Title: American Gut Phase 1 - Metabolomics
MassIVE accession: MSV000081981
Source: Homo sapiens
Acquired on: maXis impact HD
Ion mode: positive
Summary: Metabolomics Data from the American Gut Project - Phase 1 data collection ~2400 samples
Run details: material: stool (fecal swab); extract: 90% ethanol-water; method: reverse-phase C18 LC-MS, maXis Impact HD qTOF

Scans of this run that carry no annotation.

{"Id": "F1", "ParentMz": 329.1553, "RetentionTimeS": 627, "mz_array": [90.9755, 162.9933, 175.9979, 229.1557, 240.2648, 241.9726, 281.9015, 283.1646, 284.2992, 325.1226, 327.2138, 327.3224, 327.3859, 329.1564], "intensity_array": [4, 7, 5, 5, 7, 5, 4, 9, 8, 5, 13, 5, 13, 100]}

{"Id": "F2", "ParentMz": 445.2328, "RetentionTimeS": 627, "mz_array": [107.9692, 133.0782, 190.8579, 237.2224, 248.2045, 257.0498, 275.1095, 324.9856, 341.1954, 358.0062, 390.7091, 397.0197, 399.2377, 400.2376, 401.0019, 402.0115, 404.9487, 443.2082, 443.2979, 443.3441], "intensity_array": [19, 21, 13, 17, 28, 18, 14, 11, 12, 17, 17, 15, 56, 25, 20, 15, 15, 19, 100, 56]}

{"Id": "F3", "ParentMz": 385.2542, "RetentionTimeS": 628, "mz_array": [77.0058, 85.1017, 87.0427, 160.0650, 214.7834, 216.9336, 299.1459, 304.9584, 338.3440, 339.3441, 341.1917, 383.1475, 383.2762, 385.2577], "intensity_array": [7, 8, 8, 8, 8, 6, 4, 10, 12, 5, 15, 6, 100, 78]}

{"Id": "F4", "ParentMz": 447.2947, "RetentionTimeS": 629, "mz_array": [205.0938, 239.9644, 277.0028, 285.1284, 331.1805, 331.2075, 341.1974, 358.7374, 360.0224, 366.8854, 366.9874, 379.0154, 381.2908, 386.9859, 398.9948, 399.2347, 400.2439, 401.0082, 401.2728, 417.2322, 431.3109, 444.9940, 445.2407, 445.3151, 445.3438, 447.2949], "intensity_array": [3, 3, 3, 3, 2, 2, 6, 5, 2, 5, 3, 3, 2, 3, 3, 18, 4, 3, 5, 3, 3, 3, 100, 3, 6, 13]}

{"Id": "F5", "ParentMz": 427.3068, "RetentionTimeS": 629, "mz_array": [82.9428, 83.0497, 90.9735, 171.1340, 188.0761, 190.8996, 205.2032, 230.9877, 258.8877, 307.1886, 311.2902, 313.8632, 367.2500, 375.1619, 405.1400, 413.3549, 423.4582, 425.1765, 425.2238, 425.2801, 425.3230, 425.4616, 427.3035], "intensity_array": [3, 3, 3, 3, 2, 4, 5, 4, 3, 3, 4, 3, 4, 3, 5, 2, 2, 2, 2, 6, 3, 3, 100]}

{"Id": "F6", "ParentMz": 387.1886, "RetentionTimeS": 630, "mz_array": [85.0874, 162.0466, 228.1488, 300.0362, 310.2087, 341.2055, 342.1918, 348.9803, 371.2224, 385.2521, 385.2902], "intensity_array": [19, 14, 15, 24, 21, 28, 27, 10, 21, 100, 66]}

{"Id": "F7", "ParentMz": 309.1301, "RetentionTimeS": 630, "mz_array": [80.9521, 240.9639, 249.1120, 268.9896, 307.1369, 307.2689, 309.1316], "intensity_array": [10, 4, 6, 7, 4, 9, 100]}

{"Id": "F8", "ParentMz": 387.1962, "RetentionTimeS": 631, "mz_array": [162.0667, 172.1147, 211.0324, 212.0880, 233.0864, 250.1111, 341.1937, 359.2048, 368.0793, 373.2399, 382.6765, 385.1577, 385.2160, 385.2549, 385.2882, 385.3769, 387.1976], "intensity_array": [3, 4, 5, 4, 4, 4, 14, 7, 6, 4, 3, 6, 3, 29, 13, 4, 100]}
